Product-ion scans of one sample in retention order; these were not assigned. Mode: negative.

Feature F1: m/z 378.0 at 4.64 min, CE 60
(378.2,100), (79.0,42),
(105.7,1), (146.0,1),
(115.4,1), (115.4,1)

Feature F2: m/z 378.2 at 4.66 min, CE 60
(378.2,100), (79.0,52),
(175.0,9), (311.2,6),
(311.2,2), (146.0,1),
(115.4,1), (105.7,1),
(93.5,1)

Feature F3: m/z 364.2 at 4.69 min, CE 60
(364.2,100), (79.0,39),
(115.4,3), (146.0,3),
(159.0,2), (105.7,2),
(307.1,2), (164.9,2),
(93.5,2), (77.2,2),
(115.4,2), (115.4,2),
(349.2,2), (101.4,2),
(93.5,2), (77.3,2),
(77.2,1), (146.1,1),
(93.4,1), (101.5,1),
(101.5,1)

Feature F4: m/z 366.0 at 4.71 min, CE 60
(307.1,100), (366.2,92),
(364.2,78), (79.0,65),
(349.2,57), (308.1,4),
(308.1,3), (350.2,3),
(350.2,2), (146.0,2),
(115.4,2), (105.7,2)

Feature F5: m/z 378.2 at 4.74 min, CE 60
(378.2,100), (79.0,48),
(175.0,4), (169.0,2),
(146.0,2), (105.7,2),
(115.4,2), (93.5,2),
(115.4,1), (115.4,1),
(77.2,1), (66.0,1),
(146.1,1), (115.4,1),
(105.7,1), (115.4,1),
(100.0,1), (93.5,1),
(77.2,1), (373.9,1)

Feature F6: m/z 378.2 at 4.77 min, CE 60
(378.2,100), (79.0,52),
(175.0,18), (311.2,6),
(115.4,3), (146.0,3),
(105.7,2), (115.4,2),
(93.5,2), (77.2,2),
(77.3,2), (101.5,2),
(373.9,2), (101.4,2),
(93.5,2), (105.7,2),
(77.2,1), (100.0,1),
(190.8,1)

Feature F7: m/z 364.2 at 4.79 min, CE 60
(364.2,100), (79.0,38),
(307.1,27), (349.2,17),
(159.0,4), (164.9,3),
(115.4,2), (115.4,2),
(105.7,2), (146.0,2),
(93.5,2), (77.2,2),
(101.5,1), (166.9,1)

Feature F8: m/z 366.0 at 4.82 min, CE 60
(307.1,100), (349.2,59),
(366.2,44), (364.2,39),
(79.0,31), (308.1,6),
(350.2,4), (308.1,3)

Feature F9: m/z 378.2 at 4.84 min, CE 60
(378.2,100), (79.0,40),
(175.0,15), (169.0,6),
(146.1,3), (311.2,3),
(115.4,3), (105.7,3),
(115.4,2), (115.4,2),
(93.5,2), (93.5,2),
(77.2,2), (93.5,2),
(373.9,2), (108.0,2),
(101.5,2), (77.3,2),
(146.0,2), (77.2,2),
(190.8,2), (101.5,1)

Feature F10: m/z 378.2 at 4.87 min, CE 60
(378.2,100), (79.0,48),
(175.0,29), (311.2,7),
(115.4,4), (146.0,4),
(105.7,4), (77.3,3),
(115.4,3), (93.5,3),
(77.2,3), (101.4,3),
(101.5,3), (93.5,2),
(105.7,2), (105.7,2),
(146.1,2), (93.5,2),
(115.4,2), (373.9,2),
(190.7,2), (66.0,2)

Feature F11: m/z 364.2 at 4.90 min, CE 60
(364.2,100), (307.1,80),
(349.2,51), (79.0,37),
(159.0,5), (164.9,4),
(105.7,3), (115.4,3),
(146.1,3), (115.4,2),
(77.2,2), (115.4,2),
(93.5,2), (146.1,2),
(93.5,2), (115.4,2),
(100.0,2), (146.0,2),
(66.0,2)

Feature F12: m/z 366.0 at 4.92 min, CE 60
(307.1,100), (349.2,61),
(366.2,24), (364.2,24),
(79.0,17), (308.1,5),
(350.2,4), (308.1,3)

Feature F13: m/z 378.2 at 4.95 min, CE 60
(378.2,100), (79.0,38),
(175.0,28), (169.0,9),
(311.2,5), (115.4,3),
(105.7,3), (146.1,3),
(105.7,3), (115.4,3),
(146.1,3), (77.3,2),
(172.9,2), (373.9,2),
(115.4,2), (93.5,2),
(77.3,2), (93.5,2),
(100.0,2), (105.8,2),
(66.0,2), (77.3,2),
(115.4,2), (105.7,2)

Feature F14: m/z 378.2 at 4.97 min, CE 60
(378.2,100), (79.0,46),
(175.0,41), (311.2,7),
(146.1,6), (105.7,5),
(115.4,5), (115.4,5),
(93.5,5), (115.4,4),
(77.3,4), (77.3,4),
(93.5,4), (101.5,3),
(146.1,3), (101.5,3),
(93.5,3), (105.8,3),
(77.2,3), (373.9,3),
(245.0,3), (66.0,2)

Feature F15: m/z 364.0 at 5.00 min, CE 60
(307.1,100), (364.2,64),
(349.2,63), (79.0,23),
(159.0,4), (115.4,3),
(146.1,3), (105.7,3),
(164.9,3), (115.4,2),
(115.4,2)

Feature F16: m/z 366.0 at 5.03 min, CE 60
(307.1,100), (349.2,60),
(364.2,17), (366.2,16),
(79.0,12), (308.1,6),
(350.2,3), (308.1,3)

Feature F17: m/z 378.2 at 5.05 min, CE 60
(378.2,100), (175.0,44),
(79.0,42), (169.0,13),
(311.2,9), (105.7,6),
(146.1,5), (115.4,5),
(115.4,4), (93.5,4),
(115.4,3), (77.3,3),
(115.4,3), (115.4,3),
(146.1,3), (146.1,3),
(105.7,3), (77.3,3),
(101.5,3), (93.5,3),
(190.8,3), (146.0,3),
(101.5,3), (373.9,3),
(100.0,3), (108.0,3),
(66.0,2)

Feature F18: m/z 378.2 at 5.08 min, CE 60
(378.2,100), (175.0,59),
(79.0,43), (311.2,10),
(146.0,4), (115.4,4),
(245.0,3), (146.1,3),
(115.4,3), (105.7,3),
(105.7,3), (93.5,3),
(115.4,3), (105.7,3),
(66.0,3), (93.5,3),
(101.4,3), (115.4,3),
(146.0,3), (108.0,2)

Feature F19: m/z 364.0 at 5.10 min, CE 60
(307.1,100), (349.2,65),
(364.2,47), (79.0,17),
(159.0,3), (164.9,3),
(115.4,2), (146.1,2)

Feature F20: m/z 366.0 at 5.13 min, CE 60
(307.1,100), (349.2,59),
(366.2,22), (364.2,21),
(79.0,16), (308.1,7),
(350.2,6), (308.1,5)

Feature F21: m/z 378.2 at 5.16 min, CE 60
(378.2,100), (175.0,54),
(79.0,45), (169.0,16),
(311.2,9), (146.0,7),
(115.4,7), (105.7,7),
(93.5,5), (373.9,4),
(115.4,4), (115.4,4),
(77.2,4), (172.9,4),
(105.7,4), (146.1,4),
(101.5,4), (146.0,4),
(101.5,4), (105.0,4),
(66.0,4), (93.5,4),
(77.3,3), (190.8,3)

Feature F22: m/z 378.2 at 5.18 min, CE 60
(378.2,100), (175.0,62),
(79.0,45), (311.2,11),
(115.4,8), (146.0,8),
(105.7,8), (93.5,6),
(115.4,6), (77.3,6),
(245.0,5), (146.1,5),
(101.5,5), (93.5,4),
(115.4,4), (77.3,4),
(105.7,4), (373.9,4),
(77.2,4), (101.5,4),
(86.4,4), (115.4,4)

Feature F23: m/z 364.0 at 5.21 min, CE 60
(307.1,100), (364.2,97),
(349.2,65), (79.0,37),
(159.0,10), (164.9,6),
(146.1,6), (115.4,6),
(105.7,5), (93.5,4),
(77.3,4), (146.1,4),
(115.4,4), (115.4,3),
(77.3,3), (146.0,3),
(166.9,3), (92.9,3),
(297.2,3), (101.5,3),
(105.8,3), (190.8,3),
(66.0,3)

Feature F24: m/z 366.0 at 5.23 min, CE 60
(307.1,100), (364.2,65),
(366.2,63), (349.2,60),
(79.0,45), (308.1,9),
(350.2,6), (350.2,5),
(308.1,4), (146.0,4),
(115.4,4), (105.7,3),
(93.5,3), (77.2,3),
(115.4,3), (101.4,3),
(92.9,2)

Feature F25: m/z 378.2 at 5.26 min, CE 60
(378.2,100), (175.0,72),
(79.0,40), (311.2,13),
(115.4,9), (105.7,9),
(169.0,9), (146.0,8),
(115.4,7), (77.3,6),
(93.5,6), (115.4,6),
(172.9,6), (146.1,6),
(93.5,6), (93.5,5),
(77.2,5), (146.0,5),
(105.8,5), (101.4,5),
(373.9,5), (105.0,5),
(101.5,4), (66.0,4)

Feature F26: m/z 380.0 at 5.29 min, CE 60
(175.0,100), (378.2,92),
(79.0,42), (311.2,15),
(105.7,8), (115.4,8),
(146.0,8), (245.0,6),
(93.5,5), (115.4,5),
(115.4,5), (101.5,5),
(115.4,5), (380.3,5),
(146.0,5), (77.2,5),
(105.7,5), (93.5,5),
(373.9,5), (146.1,5),
(77.2,4), (77.3,4),
(101.5,4), (77.3,4),
(66.0,4)

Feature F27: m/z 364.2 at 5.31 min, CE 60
(364.2,100), (307.1,71),
(349.2,44), (79.0,33),
(159.0,10), (115.4,8),
(164.9,7), (146.0,7),
(105.7,6), (93.5,5),
(115.4,5), (101.4,5),
(115.4,5), (77.3,5),
(93.5,5), (77.2,5),
(146.0,4), (146.1,4),
(92.9,4), (93.5,4),
(103.0,4), (101.5,4)

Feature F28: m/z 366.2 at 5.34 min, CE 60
(366.2,100), (364.2,94),
(307.1,93), (79.0,63),
(349.2,60), (308.1,8),
(146.0,7), (115.4,7),
(105.7,6), (350.2,6),
(115.4,5), (115.4,5),
(297.2,5), (93.5,5),
(146.1,5), (103.0,5),
(93.4,4), (146.0,4),
(77.2,4), (77.2,4),
(101.4,4), (77.2,4),
(92.9,4)

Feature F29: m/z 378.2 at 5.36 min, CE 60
(378.2,100), (175.0,85),
(79.0,40), (311.2,15),
(169.0,11), (115.4,9),
(146.0,9), (105.7,8),
(77.2,7), (77.3,7),
(93.5,6), (115.4,6),
(105.0,6), (115.4,6),
(101.5,6), (172.9,5),
(101.5,5), (77.2,5),
(93.4,5), (66.0,5),
(373.9,5), (146.1,5),
(100.0,5), (181.9,5)

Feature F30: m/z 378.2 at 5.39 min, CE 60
(378.2,100), (175.0,94),
(79.0,45), (311.2,18),
(146.0,10), (105.7,9),
(115.4,9), (245.0,7),
(77.2,7), (93.5,7),
(115.4,6), (66.0,6),
(101.5,6), (77.3,6),
(115.4,5), (373.9,5),
(93.5,5), (108.0,5)

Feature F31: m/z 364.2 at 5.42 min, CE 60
(364.2,100), (307.1,84),
(349.2,51), (79.0,35),
(159.0,13), (164.9,8),
(146.0,7), (115.4,7),
(105.7,6), (115.4,5),
(103.0,5), (101.5,4),
(77.2,4), (115.4,4),
(93.5,4), (146.1,4),
(101.5,4), (146.0,4),
(77.3,4), (146.0,4),
(93.5,4), (92.9,4)

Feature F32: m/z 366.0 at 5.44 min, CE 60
(307.1,100), (366.2,86),
(364.2,83), (349.2,61),
(79.0,58), (308.1,10),
(115.4,9), (146.0,8),
(105.7,8), (115.4,6),
(93.5,6), (77.2,6),
(77.3,6), (350.2,5),
(101.5,5), (350.2,5),
(93.5,5), (93.5,5),
(92.9,4)

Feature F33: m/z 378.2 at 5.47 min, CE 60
(378.2,100), (175.0,88),
(79.0,37), (311.2,18),
(169.0,14), (146.0,11),
(115.4,11), (105.7,10),
(105.0,8), (93.5,8),
(115.4,8), (93.5,8),
(115.4,7), (77.2,7),
(373.9,6), (66.0,6),
(101.4,6), (77.3,6),
(146.1,6), (77.2,6),
(105.7,5), (105.7,5),
(115.4,5), (190.7,5)

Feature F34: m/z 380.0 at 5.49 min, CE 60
(175.0,100), (378.2,92),
(79.0,37), (311.2,14),
(115.4,9), (380.3,8),
(146.0,7), (146.1,7),
(245.0,7), (105.7,7),
(93.5,7), (77.3,6),
(373.9,6), (115.4,6),
(115.4,6), (77.3,6),
(101.5,5), (146.1,5),
(115.4,5), (233.1,5),
(66.0,5)

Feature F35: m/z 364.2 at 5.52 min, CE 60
(364.2,100), (307.1,94),
(349.2,55), (79.0,36),
(159.0,15), (164.9,7),
(297.2,7), (146.1,6),
(115.4,6), (105.7,6),
(103.0,6), (92.9,5),
(115.4,5), (115.4,5),
(115.4,5), (146.0,5),
(146.0,5), (93.5,5),
(66.0,5), (166.9,4),
(105.7,4), (105.7,4),
(77.2,4), (93.5,4)

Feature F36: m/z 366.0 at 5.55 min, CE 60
(307.1,100), (366.2,80),
(364.2,79), (349.2,58),
(79.0,54), (308.1,9),
(115.4,8), (146.1,8),
(105.7,7), (92.9,6),
(93.5,6), (77.3,6),
(103.0,5), (350.2,5),
(115.4,5), (101.5,5),
(115.4,4), (160.8,4),
(297.2,4), (101.5,4)

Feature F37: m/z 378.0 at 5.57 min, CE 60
(175.0,100), (378.2,95),
(79.0,38), (169.0,20),
(311.2,19), (115.4,13),
(146.1,12), (105.7,11),
(115.4,10), (93.5,9),
(93.5,9), (77.3,8),
(373.9,8), (146.1,7),
(77.3,7), (101.5,7),
(115.4,7), (77.2,6),
(105.8,6), (105.0,6),
(101.5,6), (101.5,6),
(172.9,6), (105.7,6),
(146.0,6)

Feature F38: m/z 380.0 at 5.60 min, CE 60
(175.0,100), (378.2,78),
(79.0,32), (311.2,17),
(105.7,10), (115.4,9),
(146.0,9), (245.0,8),
(115.4,7), (115.4,7),
(93.5,6), (115.4,6),
(373.9,6), (77.3,6),
(105.8,6), (146.1,6),
(66.0,6), (77.3,6),
(93.5,6), (233.1,6),
(380.3,5), (105.7,5),
(101.5,5)

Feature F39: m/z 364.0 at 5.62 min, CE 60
(307.1,100), (364.2,82),
(349.2,60), (79.0,30),
(159.0,13), (146.1,9),
(115.4,9), (105.7,9),
(164.9,8), (93.5,7),
(115.4,7), (77.3,6),
(115.4,6), (93.5,6),
(77.2,6), (101.5,6),
(92.9,5), (101.5,5),
(146.0,5), (93.5,5),
(105.8,5), (66.0,4),
(297.2,4), (166.9,4),
(103.0,4)

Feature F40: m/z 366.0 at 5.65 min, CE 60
(307.1,100), (366.2,62),
(364.2,59), (349.2,57),
(79.0,42), (308.1,9),
(146.1,7), (115.4,7),
(105.7,6), (350.2,6),
(92.9,5), (115.4,5),
(103.0,5), (93.5,5),
(146.1,4), (105.8,4),
(350.2,4), (105.7,4),
(77.3,4), (77.3,4),
(101.5,4)

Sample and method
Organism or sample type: Homo sapiens
Mass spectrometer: Thermo Scientific LTQ Orbitrap XL
Run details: material: S1P or free fatty acid standard solution; run type: standard; method: S1P LC-MS/MS
Data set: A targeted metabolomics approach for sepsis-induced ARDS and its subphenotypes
